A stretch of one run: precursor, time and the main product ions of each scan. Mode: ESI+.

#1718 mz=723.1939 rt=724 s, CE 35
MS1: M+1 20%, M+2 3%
    284.856/3
    381.123/100
    463.237/2
    706.105/3

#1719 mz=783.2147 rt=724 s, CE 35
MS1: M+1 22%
    441.234/100
    746.993/20
    775.945/54

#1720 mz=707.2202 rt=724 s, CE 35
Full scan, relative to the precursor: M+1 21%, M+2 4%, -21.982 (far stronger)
    365.194/100

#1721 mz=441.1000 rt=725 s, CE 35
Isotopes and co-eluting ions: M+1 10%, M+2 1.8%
    132.017/3
    324.291/3
    324.963/13
    342.316/21
    343.012/100
    365.250/4
    381.249/7
    405.096/7
    422.707/5
    423.399/3

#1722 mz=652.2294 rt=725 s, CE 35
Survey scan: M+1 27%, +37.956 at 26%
    273.234/72
    273.947/14
    310.149/100

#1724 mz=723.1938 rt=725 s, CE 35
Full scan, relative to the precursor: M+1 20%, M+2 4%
    381.133/100

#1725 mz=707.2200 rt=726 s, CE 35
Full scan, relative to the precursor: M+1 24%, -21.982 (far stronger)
    365.263/100

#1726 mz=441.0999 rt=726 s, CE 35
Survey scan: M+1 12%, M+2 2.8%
    325.022/56
    342.974/100
    367.071/5
    403.150/15

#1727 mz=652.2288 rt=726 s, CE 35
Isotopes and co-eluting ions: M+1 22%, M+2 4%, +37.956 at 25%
    214.321/12
    310.217/100
    343.013/21
    423.414/24

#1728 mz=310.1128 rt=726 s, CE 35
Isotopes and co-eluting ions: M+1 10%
    274.089/41
    292.016/100

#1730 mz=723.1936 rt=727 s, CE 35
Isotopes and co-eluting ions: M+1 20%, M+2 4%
    381.141/100

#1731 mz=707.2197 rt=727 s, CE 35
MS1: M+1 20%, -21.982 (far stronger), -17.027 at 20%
    365.175/100

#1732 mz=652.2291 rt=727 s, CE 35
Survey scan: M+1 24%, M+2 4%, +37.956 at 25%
    274.085/100
    292.063/50
    310.104/47
    327.256/21
    433.195/11

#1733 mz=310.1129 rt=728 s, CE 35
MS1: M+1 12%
    274.061/39
    292.046/100

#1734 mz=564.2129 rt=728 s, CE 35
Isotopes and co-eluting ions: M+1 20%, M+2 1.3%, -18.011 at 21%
    222.453/33
    333.546/12
    406.913/9
    466.275/8
    528.064/100

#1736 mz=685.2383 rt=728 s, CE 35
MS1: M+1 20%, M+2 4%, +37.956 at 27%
    324.761/26
    342.847/100
    486.840/26
    504.984/19
    521.415/3
    612.698/7
    648.693/23
    649.527/9
    666.326/12
    667.037/86

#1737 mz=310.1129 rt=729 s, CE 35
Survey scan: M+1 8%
    274.054/38
    292.011/100

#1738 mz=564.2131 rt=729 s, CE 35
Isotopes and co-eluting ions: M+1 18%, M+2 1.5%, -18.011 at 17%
    255.162/100

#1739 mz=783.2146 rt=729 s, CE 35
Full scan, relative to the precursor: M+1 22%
    278.107/59
    422.879/68
    737.222/80
    746.488/100

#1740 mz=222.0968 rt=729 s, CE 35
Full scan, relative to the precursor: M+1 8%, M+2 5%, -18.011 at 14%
    186.053/2
    203.977/100

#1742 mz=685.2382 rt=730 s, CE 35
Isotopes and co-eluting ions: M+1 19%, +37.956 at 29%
    324.878/22
    343.023/71
    464.278/28
    486.813/10
    504.864/18
    648.647/35
    649.374/21
    666.815/100

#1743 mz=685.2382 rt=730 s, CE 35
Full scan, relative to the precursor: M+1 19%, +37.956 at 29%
    342.883/26
    343.945/69
    488.117/63
    505.222/22
    567.410/100
    650.234/78
    668.127/12

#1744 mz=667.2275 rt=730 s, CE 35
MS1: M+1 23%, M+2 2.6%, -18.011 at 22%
    324.249/17
    325.240/29
    343.125/33
    417.512/28
    487.501/43
    504.361/32
    505.076/100
    551.174/28
    597.417/51
    648.814/92

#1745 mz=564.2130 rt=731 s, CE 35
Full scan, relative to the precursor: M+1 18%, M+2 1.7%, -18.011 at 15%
    403.438/100
    527.539/30

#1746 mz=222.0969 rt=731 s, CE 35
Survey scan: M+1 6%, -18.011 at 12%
    203.993/100

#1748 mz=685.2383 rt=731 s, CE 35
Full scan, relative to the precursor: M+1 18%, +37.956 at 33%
    305.177/4
    324.997/26
    342.994/69
    463.226/4
    464.302/4
    485.905/2
    486.660/11
    487.390/3
    504.828/23
    523.082/4
    552.884/5
    612.941/5
    648.528/18
    649.223/14
    666.920/100

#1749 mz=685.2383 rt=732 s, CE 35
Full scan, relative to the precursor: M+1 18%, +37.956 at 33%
    289.786/23
    325.800/34
    343.006/51
    343.847/23
    465.084/22
    486.971/13
    487.777/13
    506.103/28
    650.224/50
    668.113/100

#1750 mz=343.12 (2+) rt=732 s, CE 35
    162.855/11
    180.665/5
    306.587/5
    324.889/100

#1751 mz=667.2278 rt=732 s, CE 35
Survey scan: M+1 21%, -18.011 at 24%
    324.874/25
    342.957/16
    366.249/7
    468.542/5
    487.071/100
    504.652/15
    546.739/8
    648.974/78

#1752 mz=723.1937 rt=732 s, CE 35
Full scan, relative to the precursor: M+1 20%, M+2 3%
    381.049/100
    382.082/78
    552.992/49

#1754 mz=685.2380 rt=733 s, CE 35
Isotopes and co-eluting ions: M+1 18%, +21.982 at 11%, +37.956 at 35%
    325.871/30
    336.706/14
    343.027/13
    343.883/17
    462.948/29
    465.084/52
    487.014/22
    487.916/7
    504.914/13
    587.973/18
    610.763/17
    618.615/14
    649.971/38
    667.641/100
    668.371/7

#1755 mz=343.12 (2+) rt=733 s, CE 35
    162.862/16
    180.857/9
    288.913/3
    306.777/6
    324.378/14
    325.048/100

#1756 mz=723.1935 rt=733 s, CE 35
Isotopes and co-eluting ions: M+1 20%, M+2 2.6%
    381.253/100
    382.397/85
    481.774/8

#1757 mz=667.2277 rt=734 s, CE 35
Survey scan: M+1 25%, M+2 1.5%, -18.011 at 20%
    271.061/16
    324.194/44
    325.178/100
    343.114/18
    365.304/11
    397.158/16
    450.821/10
    486.710/72
    487.493/22
    505.055/36
    520.258/6
    569.126/60
    591.434/11
    612.799/7
    648.911/92

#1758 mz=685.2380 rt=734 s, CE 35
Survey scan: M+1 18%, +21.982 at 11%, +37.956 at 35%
    324.983/25
    343.073/12
    343.989/87
    345.179/41
    447.976/13
    478.731/59
    489.014/42
    507.019/10
    668.540/100
    669.230/42

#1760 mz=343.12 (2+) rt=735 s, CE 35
    162.818/15
    180.881/4
    270.837/2
    288.596/2
    306.924/4
    324.939/100

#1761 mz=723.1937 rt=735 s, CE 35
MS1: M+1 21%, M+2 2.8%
    381.235/100
    382.124/44
    688.056/9

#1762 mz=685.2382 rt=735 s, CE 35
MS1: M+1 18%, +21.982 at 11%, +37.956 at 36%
    325.764/39
    488.838/26
    524.986/40
    589.161/85
    651.293/54
    668.899/100

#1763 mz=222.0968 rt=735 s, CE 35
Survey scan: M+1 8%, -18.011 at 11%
    203.991/100

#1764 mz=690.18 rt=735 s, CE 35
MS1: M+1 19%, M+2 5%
    261.005/61
    321.276/7
    347.037/31
    348.174/100
    421.758/13
    440.210/14
    440.949/49
    464.088/20
    551.967/9
    570.140/18
    594.097/16
    629.312/32
    654.222/63

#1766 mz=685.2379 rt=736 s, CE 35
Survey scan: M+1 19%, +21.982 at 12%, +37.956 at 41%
    289.904/6
    650.761/15
    669.140/100

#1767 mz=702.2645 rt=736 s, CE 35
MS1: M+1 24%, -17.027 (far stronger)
    360.195/77
    525.945/44
    596.190/44
    642.551/100

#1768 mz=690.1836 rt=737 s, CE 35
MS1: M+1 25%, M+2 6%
    244.168/54
    260.874/13
    321.010/32
    343.381/62
    348.172/25
    362.076/83
    381.009/71
    440.832/58
    445.316/19
    468.850/11
    481.493/19
    482.177/37
    527.748/31
    552.221/44
    579.305/100
    594.017/35
    629.174/27
    630.573/12
    654.199/64
    672.279/70

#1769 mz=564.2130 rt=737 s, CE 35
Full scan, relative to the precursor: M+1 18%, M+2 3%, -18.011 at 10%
    367.046/100
    384.813/22
    466.883/64
    504.995/33
    528.813/40

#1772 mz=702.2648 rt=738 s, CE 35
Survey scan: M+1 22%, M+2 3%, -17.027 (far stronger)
    465.504/24
    478.890/100
    481.146/20

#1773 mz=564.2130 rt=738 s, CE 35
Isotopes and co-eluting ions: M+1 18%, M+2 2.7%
    276.795/100
    403.119/74

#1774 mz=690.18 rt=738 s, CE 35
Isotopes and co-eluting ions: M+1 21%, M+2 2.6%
    443.983/100
    481.792/17
    508.382/20
    550.275/40
    591.921/33
    654.319/58

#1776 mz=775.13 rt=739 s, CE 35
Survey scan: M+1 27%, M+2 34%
    432.883/9
    739.188/100
    757.072/4
    765.189/3

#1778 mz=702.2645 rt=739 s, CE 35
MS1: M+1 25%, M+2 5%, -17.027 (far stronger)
    209.762/100
    360.854/52
    521.962/41
    622.913/28
    686.595/73
    692.401/48

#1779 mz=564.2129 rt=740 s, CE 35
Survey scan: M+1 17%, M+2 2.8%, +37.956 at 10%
    323.237/78
    477.220/100

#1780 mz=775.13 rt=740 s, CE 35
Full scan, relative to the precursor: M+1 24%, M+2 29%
    433.011/7
    493.141/3
    679.040/3
    739.070/100

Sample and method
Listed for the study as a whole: food metagenome, blank sample
MS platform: LTQ-FT (Thermo Fisher Scientific)
Run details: food: Liquid milk; organism: food metagenome
Dataset: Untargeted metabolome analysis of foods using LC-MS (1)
